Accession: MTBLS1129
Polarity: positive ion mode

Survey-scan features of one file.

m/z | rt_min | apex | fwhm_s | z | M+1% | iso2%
290.944 | 4.82 | 5.5e3 | 124 | - | - | -
257.975 | 4.82 | 5.1e3 | 44 | - | - | -
169.046 | 4.83 | 5.2e3 | 72 | - | - | -
365.279 | 4.86 | 4.9e3 | 3 | 1 | 21 | -
232.927 | 4.87 | 1.0e4 | 193 | - | - | -
130.966 | 4.89 | 2.2e4 | 119 | - | - | -
239.966 | 4.94 | 1.1e4 | 9 | - | - | -
158.960 | 4.94 | 8.4e3 | 127 | - | - | -
142.976 | 4.95 | 2.7e4 | 221 | - | - | -
239.969 | 4.97 | 9.9e3 | 2 | - | - | -
288.291 | 4.98 | 9.4e3 | 7 | 1 | 19 | -
245.080 | 4.98 | 5.0e3 | 3 | - | - | -
288.287 | 4.99 | 9.3e3 | 2 | 1 | 19 | -
385.306 | 4.99 | 7.6e3 | 3 | 1 | 25 | -
257.979 | 4.99 | 4.8e3 | 4 | - | - | -
188.919 | 5.01 | 1.1e4 | 1 | - | - | -
151.035 | 5.01 | 7.7e3 | 86 | - | - | -
231.907 | 5.01 | 7.5e3 | 81 | - | - | -
280.098 | 5.01 | 6.5e3 | 2 | - | - | -
167.012 | 5.02 | 1.8e4 | 125 | - | - | -
239.966 | 5.02 | 1.2e4 | 55 | - | - | -
184.002 | 5.02 | 1.1e4 | 222 | - | - | -
255.945 | 5.03 | 1.8e4 | 104 | - | - | -
254.246 | 5.03 | 5.6e3 | 3 | - | - | -
272.257 | 5.04 | 7.5e3 | 3 | 1 | 18 | -
200.236 | 5.07 | 2.7e4 | 3 | 1 | 14 | -
443.232 | 5.10 | 6.2e3 | 3 | 1 | 27 | -
491.231 | 5.11 | 6.9e3 | 3 | - | - | -
318.104 | 5.11 | 4.9e3 | 3 | 1 | 16 | 45
215.158 | 5.11 | 1.3e4 | 3 | - | - | -
214.252 | 5.17 | 9.7e3 | 3 | - | - | -
437.248 | 5.18 | 5.4e3 | 3 | 1 | 29 | -
432.295 | 5.19 | 8.4e3 | 3 | 1 | 27 | -
520.346 | 5.19 | 2.4e4 | 3 | 1 | 25 | 5
476.321 | 5.19 | 1.8e4 | 3 | 1 | 26 | -
481.276 | 5.19 | 4.8e3 | 3 | 1 | 24 | -
564.373 | 5.20 | 2.6e4 | 3 | 1 | 28 | 5
256.299 | 5.20 | 5.8e3 | 3 | - | - | -
608.399 | 5.20 | 2.6e4 | 3 | 1 | 28 | 5
652.426 | 5.20 | 2.1e4 | 3 | 1 | 29 | 7
696.452 | 5.20 | 1.6e4 | 3 | 1 | 32 | 8
740.477 | 5.20 | 1.0e4 | 3 | 1 | 39 | -
288.291 | 5.20 | 5.5e3 | 3 | - | - | -
288.287 | 5.21 | 5.7e3 | 3 | - | - | -
784.504 | 5.21 | 5.2e3 | 3 | 1 | 44 | -
230.246 | 5.23 | 2.6e4 | 3 | 1 | 15 | -
344.279 | 5.24 | 1.5e4 | 3 | 1 | 21 | -
272.933 | 5.25 | 1.0e4 | 31 | - | - | -
282.903 | 5.25 | 4.8e3 | 9 | - | - | -
255.942 | 5.27 | 1.7e4 | 4 | - | - | -
134.117 | 5.27 | 8.4e3 | 124 | - | - | -
462.340 | 5.29 | 1.1e4 | 3 | 1 | 22 | -
174.127 | 5.32 | 9.1e3 | 4 | 1 | 15 | -
298.274 | 5.33 | 6.4e3 | 2 | - | - | -
324.234 | 5.35 | 7.4e3 | 3 | 1 | 21 | -
112.978 | 5.38 | 1.3e4 | 130 | - | - | -
453.170 | 5.41 | 6.4e3 | 6 | 1 | 24 | -
415.210 | 5.41 | 6.4e3 | 4 | 1 | 27 | -
437.192 | 5.42 | 1.7e4 | 4 | 1 | 22 | 4
564.393 | 5.42 | 5.6e3 | 3 | 1 | 46 | -
268.261 | 5.44 | 1.7e4 | 4 | 1 | 22 | -
238.109 | 5.45 | 2.1e4 | 3 | 2 | 22 | -
325.138 | 5.45 | 9.6e3 | 3 | 1 | 15 | -
307.128 | 5.45 | 9.2e3 | 3 | 1 | 18 | -
159.076 | 5.45 | 8.5e3 | 3 | - | - | -
521.216 | 5.45 | 5.1e3 | 3 | 1 | 35 | -
482.319 | 5.45 | 6.6e3 | 3 | 1 | 29 | -
370.295 | 5.50 | 1.1e4 | 4 | - | - | -
293.208 | 5.50 | 5.9e3 | 5 | 1 | 16 | -
395.326 | 5.50 | 4.8e3 | 4 | 1 | 31 | -
457.229 | 5.51 | 7.4e3 | 3 | - | - | -
298.045 | 5.51 | 2.6e4 | 2 | - | - | -
88.954 | 5.51 | 1.6e4 | 2 | - | - | -
316.056 | 5.51 | 1.0e4 | 1 | - | - | -
101.950 | 5.51 | 8.3e3 | 2 | - | - | -
273.955 | 5.51 | 7.5e3 | 23 | - | - | -
280.099 | 5.51 | 6.3e3 | 2 | - | - | -
539.209 | 5.52 | 1.2e4 | 3 | 1 | 23 | -
531.264 | 5.54 | 4.9e3 | 3 | 1 | 32 | -
272.200 | 5.54 | 5.5e3 | 2 | 1 | 20 | -
258.278 | 5.54 | 5.0e3 | 3 | - | - | -
318.299 | 5.55 | 7.6e3 | 4 | 1 | 20 | -
288.200 | 5.58 | 2.3e4 | 3 | 1 | 16 | 6
455.384 | 5.60 | 1.3e4 | 3 | 1 | 26 | -
382.315 | 5.61 | 8.8e3 | 3 | 1 | 22 | -
175.132 | 5.62 | 5.9e3 | 4 | - | - | -
468.309 | 5.62 | 6.9e3 | 3 | 1 | 21 | -
255.945 | 5.63 | 1.8e4 | 85 | - | - | -
282.277 | 5.63 | 2.2e4 | 2 | 1 | 17 | -
263.201 | 5.64 | 1.3e4 | 4 | 1 | 19 | -
396.310 | 5.65 | 6.9e3 | 3 | 1 | 23 | -
272.933 | 5.68 | 9.7e3 | 45 | - | - | -
350.254 | 5.68 | 5.5e3 | 5 | 1 | 27 | 9
228.267 | 5.70 | 2.6e4 | 3 | 1 | 16 | -
264.268 | 5.73 | 2.5e4 | 3 | - | - | -
306.297 | 5.73 | 1.3e4 | 3 | 1 | 19 | -
266.284 | 5.73 | 1.3e4 | 3 | - | - | -
289.139 | 5.74 | 1.6e4 | 3 | 1 | 15 | -
384.241 | 5.74 | 1.4e4 | 3 | 1 | 27 | 5
416.338 | 5.78 | 1.5e4 | 3 | 1 | 23 | -
374.320 | 5.80 | 8.4e3 | 3 | 1 | 24 | -
231.907 | 5.80 | 5.8e3 | 13 | - | - | -
494.323 | 5.80 | 1.2e4 | 10 | 1 | 25 | -
242.285 | 5.80 | 6.3e3 | 3 | 1 | 17 | -
478.292 | 5.81 | 5.3e3 | 7 | - | - | -
255.193 | 5.83 | 1.2e4 | 4 | - | - | -
373.312 | 5.83 | 1.1e4 | 3 | - | - | -
304.301 | 5.84 | 1.3e4 | 3 | 1 | 22 | -
258.278 | 5.84 | 1.1e4 | 4 | 1 | 15 | -
432.419 | 5.84 | 5.7e3 | 3 | 1 | 29 | -
343.245 | 5.86 | 2.1e4 | 3 | 1 | 16 | 3
321.261 | 5.86 | 1.2e4 | 3 | 1 | 20 | -
511.156 | 5.86 | 1.5e4 | 4 | 1 | 23 | 4
527.131 | 5.86 | 9.8e3 | 4 | 1 | 23 | 11
284.295 | 5.90 | 1.4e4 | 3 | 1 | 21 | -
415.353 | 5.90 | 1.6e4 | 4 | 1 | 23 | 4
502.292 | 5.90 | 1.1e4 | 4 | 1 | 26 | -
520.339 | 5.91 | 1.5e4 | 3 | 1 | 29 | -
291.646 | 5.93 | 8.3e3 | 3 | 2 | 37 | -
442.352 | 5.95 | 8.9e3 | 4 | 1 | 27 | -
482.323 | 5.96 | 7.0e3 | 3 | 1 | 22 | -
526.292 | 5.97 | 7.1e3 | 3 | 1 | 31 | -
61.008 | 5.97 | 5.8e3 | 177 | - | - | -
603.293 | 5.99 | 1.0e4 | 4 | - | - | -
659.250 | 5.99 | 6.2e3 | 4 | 1 | 30 | -
643.282 | 5.99 | 4.8e3 | 5 | 1 | 33 | -
302.213 | 5.99 | 4.8e3 | 4 | 1 | 23 | -
478.293 | 5.99 | 1.5e4 | 3 | 1 | 21 | 6
540.237 | 5.99 | 5.2e3 | 4 | - | - | -
479.185 | 6.00 | 7.0e3 | 4 | 1 | 22 | -
497.197 | 6.00 | 5.5e3 | 4 | 1 | 23 | -
524.271 | 6.00 | 5.3e3 | 4 | 1 | 29 | -
88.953 | 6.01 | 1.8e4 | 2 | - | - | -
273.955 | 6.01 | 5.3e3 | 14 | - | - | -
558.292 | 6.01 | 5.3e3 | 1 | - | - | -
604.294 | 6.02 | 1.1e4 | 4 | 1 | 26 | 7
459.356 | 6.02 | 2.0e4 | 3 | 1 | 25 | 4
542.320 | 6.02 | 1.9e4 | 3 | 1 | 24 | -
628.292 | 6.02 | 1.4e4 | 4 | 1 | 32 | -
457.398 | 6.02 | 1.3e4 | 3 | 1 | 29 | -
544.580 | 6.02 | 1.2e4 | 3 | - | - | -
283.657 | 6.02 | 5.5e3 | 3 | 2 | 43 | -
645.282 | 6.02 | 5.1e3 | 4 | 1 | 31 | -
333.624 | 6.03 | 8.0e3 | 4 | 2 | 40 | -
231.907 | 6.08 | 5.5e3 | 12 | - | - | -
284.295 | 6.09 | 7.4e3 | 3 | 1 | 21 | -
272.936 | 6.10 | 7.7e3 | 5 | - | - | -
330.335 | 6.11 | 1.3e4 | 3 | 1 | 21 | -
386.327 | 6.11 | 5.7e3 | 3 | 1 | 28 | -
272.933 | 6.12 | 8.3e3 | 14 | - | - | -
239.966 | 6.12 | 9.8e3 | 38 | - | - | -
235.169 | 6.12 | 9.4e3 | 3 | - | - | -
231.910 | 6.13 | 5.2e3 | 4 | - | - | -
570.356 | 6.16 | 6.7e3 | 3 | 1 | 32 | -
539.365 | 6.16 | 5.6e3 | 3 | 2 | 64 | -
104.106 | 6.17 | 2.2e4 | 4 | 1 | 5 | -
286.310 | 6.17 | 1.9e4 | 3 | 1 | 17 | -
369.350 | 6.17 | 1.4e4 | 76 | - | - | -
518.323 | 6.17 | 1.2e4 | 4 | 1 | 27 | -
268.301 | 6.17 | 8.8e3 | 4 | - | - | -
580.290 | 6.17 | 7.4e3 | 4 | 1 | 29 | -
267.648 | 6.17 | 1.8e4 | 4 | - | - | -
517.354 | 6.18 | 1.5e4 | 3 | 2 | 52 | -
291.231 | 6.18 | 8.2e3 | 4 | 1 | 21 | -
497.818 | 6.19 | 1.1e4 | 3 | 2 | 63 | -
486.828 | 6.19 | 9.0e3 | 3 | 2 | 56 | -
972.641 | 6.20 | 2.0e4 | 3 | 1 | 45 | 13
464.814 | 6.21 | 2.1e4 | 3 | 2 | 51 | -
339.288 | 6.21 | 1.9e4 | 5 | 1 | 20 | -
475.273 | 6.21 | 6.3e3 | 3 | - | - | -
502.288 | 6.21 | 5.3e3 | 5 | 1 | 30 | -
426.346 | 6.21 | 4.9e3 | 3 | 1 | 30 | -
259.631 | 6.21 | 4.9e3 | 5 | 2 | 31 | -
475.805 | 6.21 | 2.4e4 | 3 | 2 | 49 | -
933.573 | 6.21 | 1.2e4 | 3 | 1 | 46 | 12
445.276 | 6.22 | 6.1e3 | 3 | 2 | 50 | -
453.261 | 6.22 | 1.1e4 | 3 | - | - | -
772.466 | 6.22 | 6.4e3 | 3 | - | - | -
456.270 | 6.22 | 5.8e3 | 3 | 2 | 47 | -
905.514 | 6.22 | 5.2e3 | 3 | 1 | 46 | 28
386.737 | 6.22 | 4.8e3 | 3 | - | - | -
905.522 | 6.23 | 5.3e3 | 4 | 1 | 45 | 27
840.858 | 6.23 | 2.3e4 | 3 | 1 | 5 | -
431.248 | 6.23 | 1.5e4 | 3 | - | - | -
728.441 | 6.23 | 8.5e3 | 3 | - | - | -
823.540 | 6.23 | 7.5e3 | 3 | - | - | -
434.255 | 6.23 | 7.3e3 | 3 | 2 | 45 | -
359.189 | 6.24 | 1.7e4 | 3 | 1 | 21 | -
332.331 | 6.24 | 1.3e4 | 3 | 1 | 23 | -
861.495 | 6.24 | 1.2e4 | 3 | 1 | 39 | 19
423.264 | 6.24 | 7.9e3 | 3 | 2 | 52 | -
343.224 | 6.24 | 6.0e3 | 2 | 1 | 22 | -
285.221 | 6.24 | 1.4e4 | 3 | 1 | 21 | -
341.179 | 6.24 | 6.8e3 | 3 | - | - | -
398.774 | 6.24 | 5.2e3 | 4 | 2 | 48 | -
817.468 | 6.25 | 2.2e4 | 3 | 1 | 35 | 15
409.233 | 6.25 | 1.8e4 | 3 | - | - | -
779.512 | 6.25 | 1.6e4 | 3 | - | - | -
409.764 | 6.25 | 8.9e3 | 3 | 2 | 45 | -
797.050 | 6.25 | 7.7e3 | 2 | - | - | -
824.564 | 6.25 | 7.6e3 | 3 | 1 | 35 | -
412.245 | 6.25 | 6.2e3 | 3 | 2 | 42 | -
407.286 | 6.25 | 4.8e3 | 3 | 2 | 45 | -
753.010 | 6.26 | 1.9e4 | 2 | - | - | -
757.750 | 6.26 | 9.1e3 | 3 | - | - | -
387.222 | 6.27 | 1.7e4 | 3 | 2 | 42 | -
546.355 | 6.27 | 1.6e4 | 3 | 1 | 29 | -
736.504 | 6.27 | 1.7e4 | 3 | - | - | -
291.251 | 6.27 | 1.4e4 | 3 | 1 | 18 | -
316.231 | 6.27 | 5.4e3 | 4 | - | - | -
335.278 | 6.28 | 2.6e4 | 3 | 1 | 17 | -
365.209 | 6.28 | 1.7e4 | 3 | 2 | 44 | -
709.103 | 6.28 | 1.2e4 | 2 | - | - | -
492.240 | 6.28 | 5.4e3 | 3 | - | - | -
737.518 | 6.28 | 5.0e3 | 3 | 1 | 36 | -
713.720 | 6.28 | 1.9e4 | 3 | - | - | -
246.623 | 6.28 | 6.4e3 | 4 | - | - | -
436.282 | 6.28 | 6.2e3 | 4 | - | - | -
692.479 | 6.29 | 2.3e4 | 4 | - | - | -
476.273 | 6.29 | 7.3e3 | 4 | 1 | 28 | -
693.492 | 6.29 | 6.2e3 | 3 | 1 | 23 | -
669.678 | 6.29 | 2.4e4 | 3 | - | - | -
665.058 | 6.29 | 1.8e4 | 2 | - | - | -
455.294 | 6.29 | 1.2e4 | 3 | 1 | 16 | -
343.196 | 6.30 | 1.7e4 | 4 | 2 | 35 | -
648.453 | 6.31 | 2.5e4 | 3 | 1 | 24 | -
309.625 | 6.31 | 2.8e4 | 4 | 2 | 29 | -
621.017 | 6.31 | 2.2e4 | 2 | 1 | 10 | -
276.654 | 6.31 | 2.0e4 | 4 | - | - | -
478.327 | 6.31 | 1.5e4 | 4 | 1 | 23 | -
459.247 | 6.31 | 9.5e3 | 3 | 1 | 23 | -
496.859 | 6.31 | 9.4e3 | 2 | 1 | 25 | -
564.314 | 6.31 | 8.7e3 | 4 | 1 | 34 | 22
625.645 | 6.32 | 2.0e4 | 3 | - | - | -
321.182 | 6.32 | 1.5e4 | 4 | 2 | 35 | -
515.815 | 6.32 | 1.3e4 | 3 | - | - | -
450.358 | 6.32 | 1.1e4 | 3 | 1 | 29 | -
604.430 | 6.32 | 2.8e4 | 3 | 1 | 22 | -
301.635 | 6.32 | 9.5e3 | 4 | 2 | 40 | -
280.174 | 6.32 | 5.3e3 | 4 | - | - | -
366.337 | 6.33 | 6.8e3 | 3 | 1 | 28 | -
576.969 | 6.33 | 1.9e4 | 2 | - | - | -
299.169 | 6.33 | 1.5e4 | 4 | 2 | 29 | -
577.982 | 6.33 | 5.2e3 | 2 | - | - | -
581.611 | 6.34 | 1.2e4 | 3 | 1 | 10 | -
277.158 | 6.34 | 1.4e4 | 4 | 2 | 31 | -
365.136 | 6.34 | 8.8e3 | 5 | - | - | -
280.657 | 6.35 | 7.3e3 | 3 | - | - | -
561.416 | 6.35 | 7.0e3 | 3 | 1 | 19 | -
532.925 | 6.35 | 5.2e3 | 2 | 1 | 38 | -
537.574 | 6.35 | 1.3e4 | 3 | - | - | -
233.190 | 6.36 | 8.1e3 | 6 | - | - | -
283.261 | 6.36 | 5.0e3 | 3 | - | - | -
509.287 | 6.36 | 2.5e4 | 3 | 1 | 21 | 10
488.759 | 6.36 | 6.3e3 | 2 | - | - | -
472.352 | 6.37 | 2.8e4 | 2 | - | - | -
493.540 | 6.37 | 2.5e4 | 3 | - | - | -
399.249 | 6.37 | 8.8e3 | 4 | - | - | -
255.144 | 6.37 | 7.6e3 | 3 | 2 | 29 | -
272.933 | 6.37 | 7.2e3 | 21 | - | - | -
359.204 | 6.37 | 6.0e3 | 3 | 1 | 21 | -
517.389 | 6.37 | 6.2e3 | 3 | - | - | -
449.501 | 6.38 | 2.1e4 | 3 | - | - | -
271.154 | 6.38 | 1.4e4 | 4 | 1 | 18 | -
465.260 | 6.38 | 1.3e4 | 4 | 1 | 24 | -
315.180 | 6.38 | 1.0e4 | 4 | - | - | -
444.547 | 6.38 | 7.5e3 | 3 | - | - | -
473.362 | 6.38 | 6.4e3 | 4 | 1 | 22 | -
435.307 | 6.38 | 5.7e3 | 4 | 2 | 56 | -
384.287 | 6.38 | 7.8e3 | 4 | 1 | 20 | -
356.279 | 6.38 | 5.7e3 | 5 | 1 | 24 | -
400.546 | 6.39 | 2.4e4 | 3 | 1 | 6 | -
405.462 | 6.39 | 1.6e4 | 3 | - | - | -
408.293 | 6.40 | 1.7e4 | 3 | 1 | 27 | 8
317.209 | 6.40 | 1.7e4 | 4 | 1 | 18 | -
303.231 | 6.40 | 1.7e4 | 4 | 1 | 20 | -
430.276 | 6.40 | 1.0e4 | 3 | 1 | 23 | 10
81.521 | 6.41 | 1.8e4 | 182 | - | - | -
316.230 | 6.43 | 8.2e3 | 3 | - | - | -
329.246 | 6.43 | 5.8e3 | 5 | 1 | 26 | -
305.246 | 6.44 | 1.3e4 | 3 | 1 | 20 | -
518.256 | 6.44 | 1.2e4 | 3 | 1 | 20 | -
502.289 | 6.45 | 1.4e4 | 3 | 1 | 23 | -
259.631 | 6.45 | 1.2e4 | 3 | 2 | 26 | -
475.214 | 6.45 | 1.0e4 | 4 | - | - | -
462.296 | 6.45 | 9.4e3 | 4 | 1 | 23 | -
284.330 | 6.46 | 6.6e3 | 3 | 1 | 20 | -
272.666 | 6.46 | 4.9e3 | 5 | - | - | -
440.310 | 6.47 | 1.6e4 | 4 | 1 | 21 | -
322.631 | 6.47 | 7.8e3 | 4 | 2 | 31 | -
522.589 | 6.47 | 1.9e4 | 3 | - | - | -
606.307 | 6.47 | 1.7e4 | 4 | - | - | -
504.343 | 6.48 | 2.3e4 | 4 | 1 | 23 | -
460.276 | 6.48 | 2.2e4 | 3 | 1 | 21 | -
438.512 | 6.48 | 9.1e3 | 3 | - | - | -
433.201 | 6.48 | 8.9e3 | 4 | - | - | -
238.627 | 6.48 | 1.8e4 | 4 | 2 | 23 | -
372.346 | 6.48 | 1.8e4 | 4 | 1 | 23 | -
476.243 | 6.48 | 1.5e4 | 4 | - | - | -
566.314 | 6.48 | 6.2e3 | 3 | 1 | 29 | -
426.566 | 6.49 | 2.3e4 | 3 | 1 | 5 | -
260.658 | 6.49 | 2.2e4 | 4 | 2 | 27 | -
448.340 | 6.49 | 9.2e3 | 3 | - | - | -
476.372 | 6.49 | 1.6e4 | 3 | 1 | 28 | -
530.322 | 6.50 | 1.3e4 | 4 | 1 | 26 | -
332.335 | 6.51 | 1.3e4 | 2 | - | - | -
101.949 | 6.51 | 8.6e3 | 1 | - | - | -
280.097 | 6.51 | 5.2e3 | 2 | - | - | -
572.370 | 6.52 | 2.8e4 | 3 | 1 | 27 | -
303.231 | 6.52 | 1.1e4 | 4 | - | - | -
305.662 | 6.52 | 5.9e3 | 4 | 2 | 34 | -
481.313 | 6.53 | 1.4e4 | 3 | - | - | -
300.991 | 6.53 | 8.1e3 | 5 | 1 | 17 | 14
301.140 | 6.55 | 7.0e3 | 5 | - | - | -
399.176 | 6.55 | 6.2e3 | 3 | - | - | -
508.299 | 6.55 | 5.3e3 | 2 | 1 | 39 | -
508.304 | 6.56 | 5.7e3 | 3 | - | - | -
411.094 | 6.56 | 2.4e4 | 3 | 1 | 32 | 20
510.355 | 6.58 | 5.7e3 | 5 | 1 | 23 | -
239.969 | 6.58 | 7.4e3 | 3 | - | - | -
239.966 | 6.59 | 8.0e3 | 2 | - | - | -
452.373 | 6.60 | 2.5e4 | 3 | 1 | 26 | 6
342.336 | 6.60 | 5.7e3 | 3 | - | - | -
272.936 | 6.61 | 5.8e3 | 3 | - | - | -
486.297 | 6.62 | 1.1e4 | 4 | 1 | 24 | -
502.261 | 6.62 | 7.7e3 | 4 | - | - | -
459.218 | 6.63 | 7.4e3 | 4 | 1 | 21 | -
592.328 | 6.63 | 4.7e3 | 3 | 1 | 31 | -
273.667 | 6.63 | 1.9e4 | 4 | 2 | 32 | -
530.359 | 6.63 | 8.9e3 | 3 | 1 | 27 | -
780.509 | 6.64 | 5.5e3 | 4 | 1 | 40 | -
548.370 | 6.64 | 1.9e4 | 3 | 1 | 26 | 5
506.360 | 6.64 | 9.2e3 | 5 | 1 | 29 | -
440.411 | 6.64 | 8.8e3 | 3 | - | - | -
414.358 | 6.64 | 7.8e3 | 3 | 1 | 25 | -
416.373 | 6.65 | 5.0e3 | 3 | 1 | 26 | -
468.308 | 6.65 | 5.3e3 | 4 | 1 | 21 | -
572.451 | 6.66 | 7.6e3 | 3 | 1 | 36 | -
217.104 | 6.66 | 4.9e3 | 2 | - | - | -
239.966 | 6.67 | 7.8e3 | 7 | - | - | -
736.483 | 6.67 | 7.2e3 | 4 | 1 | 39 | 10
510.355 | 6.68 | 2.0e4 | 3 | 1 | 24 | -
331.262 | 6.69 | 2.7e4 | 3 | 1 | 19 | -
349.295 | 6.70 | 2.4e4 | 4 | - | - | -
692.459 | 6.70 | 6.7e3 | 4 | 1 | 35 | -
722.504 | 6.70 | 6.3e3 | 5 | 1 | 40 | 14
343.224 | 6.71 | 6.6e3 | 4 | 1 | 25 | -
350.325 | 6.72 | 1.5e4 | 4 | 1 | 21 | -
502.261 | 6.72 | 7.2e3 | 5 | - | - | -
151.096 | 6.72 | 7.0e3 | 3 | - | - | -
394.351 | 6.72 | 4.8e3 | 4 | 1 | 26 | -
251.636 | 6.72 | 9.3e3 | 5 | - | - | -
459.218 | 6.72 | 7.4e3 | 5 | 1 | 22 | -
486.296 | 6.73 | 1.2e4 | 5 | 1 | 27 | -
678.479 | 6.73 | 7.5e3 | 3 | 1 | 37 | 9
228.233 | 6.73 | 7.5e3 | 4 | - | - | -
360.362 | 6.73 | 7.3e3 | 3 | 1 | 26 | -
273.667 | 6.74 | 1.2e4 | 5 | 2 | 31 | -
648.433 | 6.74 | 5.6e3 | 4 | 1 | 36 | -
452.313 | 6.74 | 1.6e4 | 5 | 1 | 19 | 5
634.450 | 6.75 | 8.9e3 | 5 | 1 | 30 | -
590.426 | 6.77 | 9.9e3 | 4 | 1 | 32 | -
217.104 | 6.78 | 5.2e3 | 5 | - | - | -
604.406 | 6.78 | 4.7e3 | 5 | 1 | 35 | -
125.087 | 6.78 | 4.7e3 | 6 | - | - | -
546.400 | 6.79 | 8.6e3 | 5 | 1 | 30 | -
239.966 | 6.79 | 7.5e3 | 7 | - | - | -
677.340 | 6.79 | 5.9e3 | 3 | 1 | 39 | 18
490.328 | 6.80 | 1.4e4 | 3 | 1 | 24 | -
534.391 | 6.80 | 1.1e4 | 4 | 1 | 29 | -
502.374 | 6.81 | 6.0e3 | 5 | 1 | 25 | -
272.936 | 6.82 | 4.9e3 | 3 | - | - | -
419.275 | 6.83 | 5.7e3 | 5 | 1 | 30 | -
463.302 | 6.83 | 4.8e3 | 5 | - | - | -
375.250 | 6.84 | 5.7e3 | 6 | - | - | -
452.313 | 6.85 | 1.3e4 | 3 | 1 | 19 | 7
360.362 | 6.86 | 2.3e4 | 3 | 1 | 25 | -
125.084 | 6.86 | 5.1e3 | 2 | - | - | -
502.214 | 6.87 | 1.1e4 | 7 | 1 | 23 | -
520.223 | 6.87 | 9.7e3 | 7 | 1 | 23 | -
467.204 | 6.87 | 5.5e3 | 7 | 1 | 23 | -
450.354 | 6.88 | 6.8e3 | 2 | 1 | 24 | -
482.325 | 6.88 | 1.5e4 | 4 | 1 | 20 | -
341.304 | 6.88 | 1.1e4 | 4 | 1 | 25 | -
217.104 | 6.90 | 5.7e3 | 4 | - | - | -
546.352 | 6.91 | 5.6e3 | 3 | - | - | -
281.662 | 6.91 | 5.9e3 | 4 | 2 | 28 | -
312.363 | 6.96 | 6.5e3 | 3 | 1 | 22 | -
400.379 | 6.97 | 1.5e4 | 3 | 1 | 25 | 4
239.969 | 6.97 | 6.2e3 | 7 | - | - | -
309.204 | 6.97 | 1.2e4 | 3 | 1 | 17 | -
688.521 | 6.97 | 5.1e3 | 4 | 1 | 38 | -
115.963 | 6.98 | 5.4e3 | 150 | - | - | -
165.988 | 6.99 | 6.8e3 | 39 | - | - | -
644.494 | 7.00 | 6.6e3 | 4 | 1 | 35 | -
298.046 | 7.01 | 2.5e4 | 2 | - | - | -
332.334 | 7.01 | 1.3e4 | 2 | - | - | -
338.345 | 7.01 | 1.1e4 | 2 | - | - | -
101.950 | 7.01 | 9.7e3 | 1 | - | - | -
151.035 | 7.01 | 5.3e3 | 29 | - | - | -
